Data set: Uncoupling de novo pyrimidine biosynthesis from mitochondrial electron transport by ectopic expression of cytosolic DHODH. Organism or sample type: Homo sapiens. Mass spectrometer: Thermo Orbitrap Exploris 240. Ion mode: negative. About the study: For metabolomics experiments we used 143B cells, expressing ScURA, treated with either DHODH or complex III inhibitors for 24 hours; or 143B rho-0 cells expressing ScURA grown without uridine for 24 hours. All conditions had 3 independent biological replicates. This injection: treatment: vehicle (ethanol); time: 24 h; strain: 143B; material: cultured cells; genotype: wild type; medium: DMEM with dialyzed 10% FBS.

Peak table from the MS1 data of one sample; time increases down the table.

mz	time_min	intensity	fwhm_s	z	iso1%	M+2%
76.970	6.16	1.2e5	7	-	-	-
248.054	6.18	1.2e6	25	-	-	-
304.016	6.18	2.8e5	16	-	-	-
451.109	6.18	1.7e5	21	-	-	-
92.928	6.19	1.8e6	6	-	-	-
208.935	6.19	9.7e5	24	-	-	-
210.932	6.19	4.1e5	22	-	-	-
166.835	6.19	3.0e5	27	-	-	-
273.120	6.19	2.8e5	20	-	-	-
319.007	6.19	1.8e5	14	-	-	-
297.981	6.19	1.4e5	18	-	-	-
96.922	6.21	3.4e5	21	-	-	-
449.113	6.21	3.2e5	18	-	-	-
255.224	6.21	2.1e5	36	-	-	-
187.109	6.21	1.8e5	15	-	-	-
178.054	6.21	1.5e5	26	-	-	-
99.009	6.21	1.0e5	6	-	-	-
232.094	6.21	9.1e4	5	-	-	-
162.842	6.22	8.2e5	12	-	-	-
196.065	6.22	5.7e5	5	-	-	-
163.840	6.22	4.6e5	58	-	-	-
169.098	6.22	3.9e5	10	-	-	-
286.912	6.22	3.2e5	23	-	-	-
164.039	6.22	3.2e5	18	-	-	-
311.169	6.22	1.7e5	18	-	-	-
156.946	6.22	1.2e5	25	-	-	-
94.925	6.24	1.4e6	17	-	-	-
238.025	6.24	5.7e5	23	-	-	-
132.946	6.24	5.4e5	25	-	-	-
191.067	6.24	1.8e5	13	-	-	-
144.866	6.24	1.4e5	12	-	-	-
199.000	6.24	1.2e5	8	-	-	-
295.984	6.25	2.4e5	23	-	-	-
249.057	6.25	1.6e5	11	-	-	-
391.154	6.25	9.2e4	7	-	-	-
219.044	6.25	6.8e4	7	-	-	-
573.115	6.27	1.1e6	15	-	-	-
283.030	6.27	3.2e5	15	-	-	-
119.035	6.27	1.2e5	13	-	-	-
92.928	6.29	1.9e6	19	-	-	-
179.056	6.29	1.1e6	16	-	-	-
306.077	6.29	4.0e5	18	-	-	-
258.982	6.29	1.9e5	17	-	-	-
232.925	6.29	1.7e5	14	-	-	-
163.040	6.29	1.5e5	21	-	-	-
60.996	6.30	4.4e5	8	-	-	-
304.034	6.30	4.3e5	22	-	-	-
119.050	6.30	2.1e5	15	-	-	-
216.099	6.30	1.7e5	24	-	-	-
114.020	6.30	1.3e5	22	-	-	-
115.040	6.32	6.5e5	47	-	-	-
196.065	6.32	5.8e5	7	-	-	-
247.061	6.32	2.9e5	12	-	-	-
240.022	6.32	1.8e5	18	-	-	-
466.969	6.32	1.0e5	8	-	-	-
63.808	6.32	9.4e4	34	-	-	-
245.043	6.33	1.4e6	24	-	-	-
89.024	6.33	1.3e6	23	-	-	-
574.118	6.33	3.5e5	13	-	-	-
217.047	6.33	2.7e5	10	-	-	-
383.122	6.33	2.4e5	19	-	-	-
167.834	6.33	1.9e5	33	-	-	-
253.999	6.33	1.7e5	16	-	-	-
219.034	6.33	1.7e5	10	-	-	-
213.186	6.33	1.5e5	14	-	-	-
164.837	6.35	1.9e6	4	-	-	-
164.840	6.35	1.7e6	5	-	-	-
162.842	6.35	1.4e6	11	-	-	-
198.809	6.35	3.3e5	4	-	-	-
161.046	6.35	2.8e5	8	-	-	-
246.110	6.35	2.3e5	29	-	-	-
168.832	6.35	2.0e5	16	-	-	-
288.909	6.35	1.5e5	9	-	-	-
359.124	6.35	1.4e5	13	-	-	-
74.025	6.35	1.3e5	34	-	-	-
254.221	6.35	1.3e5	31	-	-	-
115.004	6.35	1.1e5	7	-	-	-
197.973	6.35	1.0e5	5	-	-	-
173.082	6.35	8.1e4	9	-	-	-
169.087	6.36	1.2e5	38	-	-	-
175.072	6.36	1.0e5	11	-	-	-
218.040	6.38	7.1e5	18	-	-	-
218.033	6.38	6.3e5	14	-	-	-
199.170	6.38	4.8e5	48	1	23	-
113.024	6.38	2.4e5	15	-	-	-
144.866	6.38	1.2e5	12	-	-	-
242.103	6.38	8.4e4	10	-	-	-
216.043	6.39	1.6e6	21	-	-	-
164.840	6.39	6.2e5	4	-	-	-
259.130	6.39	3.5e5	8	-	-	-
376.118	6.39	3.2e5	8	-	-	-
138.876	6.39	1.7e5	9	-	-	-
330.166	6.39	1.2e5	16	-	-	-
173.118	6.39	7.7e4	9	-	-	-
145.062	6.41	1.1e5	19	-	-	-
143.108	6.41	1.0e5	16	-	-	-
256.231	6.41	7.2e4	8	-	-	-
245.114	6.43	2.3e5	24	-	-	-
61.006	6.43	1.4e5	8	-	-	-
121.030	6.43	1.3e5	29	-	-	-
184.961	6.43	9.8e4	9	-	-	-
515.992	6.43	9.2e4	9	-	-	-
838.006	6.44	2.8e5	7	-	-	-
103.999	6.44	8.8e4	8	-	-	-
199.000	6.44	8.3e4	5	-	-	-
286.880	6.44	7.1e4	6	-	-	-
97.030	6.44	6.9e4	13	-	-	-
87.009	6.46	9.0e5	16	-	-	-
226.865	6.46	1.5e5	8	-	-	-
110.899	6.46	8.6e4	8	-	-	-
115.076	6.46	7.6e4	7	-	-	-
138.020	6.46	5.8e4	11	-	-	-
143.071	6.47	2.7e5	63	-	-	-
462.989	6.47	1.0e5	9	-	-	-
174.957	6.49	8.4e5	41	-	-	-
693.336	6.49	1.6e5	8	-	-	-
132.868	6.49	7.6e4	8	-	-	-
126.020	6.49	6.0e4	8	-	-	-
642.329	6.50	1.5e5	8	-	-	-
784.150	6.50	1.5e5	9	-	-	-
183.103	6.50	9.5e4	18	-	-	-
89.024	6.52	1.3e6	5	-	-	-
466.970	6.52	1.1e5	8	-	-	-
227.165	6.52	1.0e5	12	-	-	-
60.999	6.53	2.6e5	7	-	-	-
695.332	6.53	2.1e5	7	-	-	-
281.161	6.53	6.6e4	5	-	-	-
168.832	6.55	1.1e5	27	-	-	-
61.004	6.55	8.2e4	11	-	-	-
196.065	6.57	2.0e5	8	-	-	-
839.338	6.57	1.2e5	8	-	-	-
839.504	6.57	7.3e4	7	-	-	-
131.046	6.57	5.5e4	7	-	-	-
61.988	6.58	1.9e6	6	-	-	-
96.009	6.58	6.6e4	9	-	-	-
571.131	6.60	1.2e5	9	-	-	-
114.020	6.60	9.1e4	21	-	-	-
232.094	6.60	5.4e4	10	-	-	-
68.996	6.61	1.8e6	16	-	-	-
641.663	6.61	1.5e5	17	-	-	-
288.877	6.61	1.4e5	23	-	-	-
346.890	6.61	8.1e4	22	-	-	-
255.224	6.63	1.4e5	14	-	-	-
289.070	6.63	1.3e5	22	-	-	-
730.666	6.63	8.1e4	7	-	-	-
103.004	6.63	4.8e4	5	-	-	-
89.024	6.64	1.4e6	7	-	-	-
87.009	6.64	9.0e5	22	-	-	-
286.880	6.64	1.4e5	19	-	-	-
157.037	6.64	1.2e5	16	-	-	-
103.040	6.64	9.9e4	36	-	-	-
697.330	6.64	9.8e4	7	-	-	-
282.252	6.64	7.5e4	7	-	-	-
61.988	6.66	2.2e6	5	-	-	-
199.170	6.66	3.5e5	19	-	-	-
115.077	6.66	9.4e4	14	-	-	-
128.892	6.66	5.9e4	7	-	-	-
70.946	6.67	1.2e6	18	-	-	-
72.943	6.67	1.1e6	18	-	-	-
678.331	6.67	9.2e4	7	-	-	-
605.662	6.67	8.0e4	13	-	-	-
132.868	6.67	7.8e4	15	-	-	-
228.205	6.67	5.4e4	6	-	-	-
181.072	6.69	4.7e5	15	-	-	-
143.108	6.69	9.2e4	7	-	-	-
800.008	6.69	8.1e4	23	-	-	-
748.336	6.69	7.1e4	8	-	-	-
172.106	6.69	6.3e4	12	-	-	-
68.996	6.71	1.8e6	5	-	-	-
173.082	6.71	1.5e5	9	-	-	-
640.331	6.71	1.1e5	6	-	-	-
174.986	6.71	7.8e4	31	-	-	-
144.866	6.71	6.3e4	8	-	-	-
222.044	6.72	9.9e4	5	-	-	-
227.165	6.72	8.4e4	26	-	-	-
117.056	6.72	7.5e4	32	-	-	-
248.979	6.72	6.9e4	9	-	-	-
189.077	6.72	5.2e4	7	-	-	-
135.030	6.74	4.6e5	12	-	-	-
255.224	6.74	1.5e5	8	-	-	-
500.321	6.74	9.4e4	41	-	-	-
113.061	6.74	7.8e4	11	-	-	-
490.489	6.74	7.6e4	7	-	-	-
89.043	6.74	6.8e4	7	-	-	-
786.001	6.74	6.0e4	7	-	-	-
130.889	6.74	5.6e4	14	-	-	-
766.669	6.75	1.4e5	16	-	-	-
498.990	6.75	1.4e5	6	-	-	-
677.666	6.75	8.2e4	7	-	-	-
70.946	6.77	1.8e6	6	-	-	-
162.982	6.77	1.7e6	18	-	-	-
134.895	6.77	1.1e6	4	-	-	-
164.837	6.77	5.4e5	4	-	-	-
136.892	6.77	3.7e5	4	-	-	-
164.840	6.77	3.3e5	9	-	-	-
784.005	6.77	1.4e5	5	-	-	-
286.912	6.77	1.0e5	13	-	-	-
499.655	6.77	9.8e4	8	-	-	-
114.990	6.77	9.5e4	19	-	-	-
329.483	6.77	8.4e4	7	-	-	-
202.803	6.77	7.3e4	6	-	-	-
173.118	6.77	7.3e4	36	-	-	-
697.996	6.77	6.7e4	7	-	-	-
280.983	6.77	5.7e4	7	-	-	-
72.943	6.78	1.7e6	7	-	-	-
89.024	6.78	1.5e6	13	-	-	-
125.946	6.78	1.1e5	8	-	-	-
282.252	6.78	7.0e4	8	-	-	-
202.083	6.78	6.9e4	6	-	-	-
284.263	6.78	4.3e4	8	-	-	-
68.996	6.80	2.2e6	5	-	-	-
117.019	6.80	1.0e6	14	-	-	-
75.009	6.80	7.8e5	35	-	-	-
802.671	6.80	2.0e5	28	-	-	-
659.332	6.80	1.3e5	6	-	-	-
766.003	6.80	9.4e4	15	-	-	-
283.192	6.80	8.6e4	48	-	-	-
144.067	6.80	6.6e4	10	-	-	-
184.961	6.80	6.6e4	13	-	-	-
255.197	6.80	5.9e4	16	-	-	-
103.999	6.80	3.9e4	8	-	-	-
696.664	6.81	1.9e5	21	-	-	-
553.324	6.81	1.5e5	8	-	-	-
162.041	6.81	6.6e4	4	-	-	-
82.030	6.81	5.0e4	8	-	-	-
162.982	6.83	1.9e6	5	-	-	-
255.242	6.83	1.4e5	8	-	-	-
732.000	6.83	1.1e5	31	-	-	-
244.986	6.83	8.4e4	7	-	-	-
819.673	6.83	7.9e4	11	-	-	-
596.496	6.83	6.4e4	9	-	-	-
106.923	6.83	5.8e4	13	-	-	-
142.051	6.83	4.8e4	13	-	-	-
304.034	6.85	9.0e5	8	1	14	-
118.993	6.85	8.9e5	18	-	-	-
273.120	6.85	1.3e5	10	-	-	-
173.046	6.85	1.2e5	24	-	-	-
427.653	6.85	8.4e4	8	-	-	-
202.083	6.85	6.1e4	5	-	-	-
143.108	6.85	4.6e4	12	-	-	-
217.030	6.86	1.4e6	4	-	-	-
233.078	6.86	1.6e5	7	-	-	-
255.224	6.86	1.4e5	10	-	-	-
730.002	6.86	1.1e5	16	-	-	-
463.987	6.86	9.7e4	14	-	-	-
675.667	6.86	7.5e4	6	-	-	-
658.000	6.88	9.0e4	9	-	-	-
587.994	6.88	8.0e4	5	-	-	-
246.982	6.88	6.2e4	7	-	-	-
554.656	6.88	6.1e4	8	-	-	-
213.113	6.88	5.5e4	14	-	-	-
180.989	6.88	3.8e4	14	-	-	-
418.112	6.89	1.8e5	13	-	-	-
381.487	6.89	8.1e4	12	-	-	-
228.205	6.89	7.1e4	8	-	-	-
161.057	6.89	6.4e4	5	-	-	-
232.925	6.89	5.8e4	8	-	-	-
227.093	6.89	5.5e4	9	-	-	-
144.866	6.89	5.4e4	7	-	-	-
118.993	6.91	9.5e5	4	-	-	-
164.039	6.91	4.6e5	7	-	-	-
757.503	6.91	6.3e4	7	-	-	-
117.019	6.92	1.6e6	7	-	-	-
89.024	6.92	1.5e6	4	1	4	-
515.992	6.92	1.5e5	22	-	-	-
130.087	6.92	5.6e4	9	-	-	-
232.094	6.92	5.3e4	10	-	-	-
122.025	6.92	5.1e4	18	-	-	-
245.043	6.94	2.1e6	7	1	8	-
242.080	6.94	1.4e6	6	-	-	-
802.004	6.94	1.5e5	21	-	-	-
835.343	6.94	1.0e5	16	-	-	-
677.665	6.94	9.0e4	7	-	-	-
517.323	6.94	6.5e4	8	-	-	-
311.296	6.94	4.6e4	8	-	-	-
210.932	6.94	4.0e4	7	-	-	-
118.993	6.96	9.8e5	4	-	-	-
660.663	6.96	1.0e5	9	-	-	-
496.993	6.96	9.4e4	19	-	-	-
781.008	6.96	9.3e4	9	-	-	-
298.247	6.96	7.0e4	10	-	-	-
227.129	6.96	6.2e4	8	-	-	-
128.035	6.97	8.8e5	22	-	-	-
275.054	6.97	2.5e5	16	-	-	-
836.675	6.97	2.1e5	11	-	-	-
837.341	6.97	1.7e5	18	1	31	-
277.051	6.97	1.0e5	16	-	-	-
800.673	6.97	9.7e4	19	-	-	-
658.665	6.97	9.6e4	8	-	-	-
624.661	6.97	9.3e4	7	-	-	-
159.103	6.97	7.0e4	11	-	-	-
87.009	6.99	8.3e5	8	-	-	-
808.119	6.99	1.6e5	21	-	-	-
61.000	6.99	1.2e5	6	-	-	-
255.224	6.99	1.2e5	13	-	-	-
211.001	6.99	1.1e5	6	-	-	-
543.492	6.99	8.7e4	6	-	-	-
306.192	6.99	7.7e4	14	-	-	-
643.660	6.99	6.1e4	12	-	-	-
84.991	7.00	8.3e5	16	-	-	-
75.009	7.00	7.5e5	12	-	-	-
164.840	7.00	4.0e5	14	-	-	-
695.333	7.00	2.3e5	13	1	24	-
403.555	7.00	1.6e5	21	-	-	-
783.672	7.00	1.6e5	24	-	-	-
144.992	7.00	1.5e5	15	-	-	-
804.668	7.00	8.3e4	10	-	-	-
597.494	7.00	8.1e4	19	-	-	-
63.809	7.00	6.9e4	7	-	-	-
604.998	7.00	6.0e4	6	-	-	-
436.487	7.00	5.9e4	8	-	-	-
125.024	7.00	5.5e4	16	-	-	-
170.997	7.00	5.4e4	20	-	-	-
785.003	7.02	2.4e5	18	-	-	-
191.067	7.02	1.6e5	8	-	-	-
692.670	7.02	1.5e5	13	-	-	-
347.102	7.02	1.3e5	10	-	-	-
411.983	7.02	9.9e4	19	-	-	-
429.650	7.02	9.4e4	11	-	-	-
554.656	7.02	8.5e4	7	-	-	-
192.051	7.02	8.2e4	5	-	-	-
319.168	7.02	8.1e4	22	-	-	-
428.985	7.02	7.9e4	8	-	-	-
835.011	7.02	7.1e4	13	-	-	-
839.671	7.02	6.2e4	5	-	-	-
62.985	7.02	4.7e4	7	-	-	-
117.019	7.03	2.2e6	6	-	-	-
168.989	7.03	8.0e5	19	-	-	-
215.026	7.03	2.6e5	7	-	-	-
551.994	7.03	1.9e5	16	-	-	-
598.493	7.03	1.3e5	15	-	-	-
766.669	7.03	1.2e5	15	-	-	-
594.499	7.03	7.3e4	10	-	-	-
100.004	7.03	7.2e4	10	-	-	-
187.134	7.03	6.2e4	8	-	-	-
836.009	7.05	2.8e5	14	-	-	-
344.978	7.05	1.8e5	22	-	-	-
642.995	7.05	1.1e5	22	-	-	-
678.331	7.05	1.1e5	17	-	-	-
305.045	7.05	1.1e5	17	-	-	-
137.024	7.05	8.8e4	7	-	-	-
515.326	7.05	8.3e4	11	-	-	-
334.224	7.05	7.6e4	17	-	-	-
764.007	7.05	7.5e4	16	-	-	-
732.997	7.05	6.5e4	14	-	-	-
128.010	7.05	5.6e4	11	-	-	-
118.993	7.06	1.4e6	6	-	-	-
165.041	7.06	1.0e5	7	-	-	-
217.022	7.06	1.0e5	8	-	-	-
677.665	7.06	1.0e5	10	-	-	-
461.990	7.06	7.1e4	24	-	-	-
305.977	7.06	5.8e4	9	-	-	-
203.093	7.06	5.4e4	8	-	-	-
534.324	7.06	4.2e4	4	-	-	-
74.940	7.08	8.2e5	20	-	-	-
112.999	7.08	3.4e5	54	-	-	-
839.337	7.08	1.4e5	15	-	-	-
551.328	7.08	1.3e5	11	-	-	-
199.061	7.08	6.7e4	15	-	-	-
183.066	7.08	5.5e4	6	-	-	-
247.061	7.08	5.5e4	7	-	-	-
164.836	7.10	1.3e6	4	-	-	-
193.979	7.10	5.4e5	17	-	-	-
838.006	7.10	3.4e5	15	-	-	-
697.330	7.10	2.7e5	7	-	-	-
355.984	7.10	2.6e5	8	-	-	-
783.006	7.10	2.6e5	16	-	-	-
694.667	7.10	2.4e5	11	-	-	-
329.483	7.10	2.4e5	11	-	-	-
803.336	7.10	2.1e5	11	-	-	-
785.669	7.10	1.9e5	15	-	-	-
462.989	7.10	1.9e5	17	-	-	-
838.672	7.10	1.8e5	6	-	-	-
622.998	7.10	1.8e5	9	-	-	-
623.996	7.10	1.8e5	9	-	-	-
552.660	7.10	1.4e5	7	-	-	-
659.998	7.10	1.3e5	10	-	-	-
659.331	7.10	1.2e5	12	-	-	-
764.672	7.10	1.2e5	8	-	-	-
625.993	7.10	1.1e5	14	-	-	-
497.659	7.10	1.1e5	28	-	-	-
596.496	7.10	8.5e4	15	-	-	-
586.663	7.10	8.0e4	8	-	-	-
553.990	7.10	8.0e4	8	-	-	-
138.020	7.10	7.3e4	7	-	-	-
180.989	7.10	6.9e4	9	-	-	-
599.491	7.10	5.7e4	7	-	-	-
443.990	7.10	5.0e4	8	-	-	-
131.046	7.11	1.4e5	7	-	-	-
730.003	7.11	1.3e5	7	-	-	-
641.663	7.11	1.1e5	8	-	-	-
569.994	7.11	9.6e4	10	-	-	-
327.486	7.11	8.9e4	9	-	-	-
606.328	7.11	7.3e4	21	-	-	-
88.004	7.13	9.1e5	26	-	-	-
168.989	7.13	8.7e5	6	-	-	-
766.003	7.13	1.6e5	7	-	-	-
837.007	7.13	1.6e5	24	-	-	-
488.492	7.13	1.4e5	12	-	-	-
800.007	7.13	1.2e5	8	-	-	-
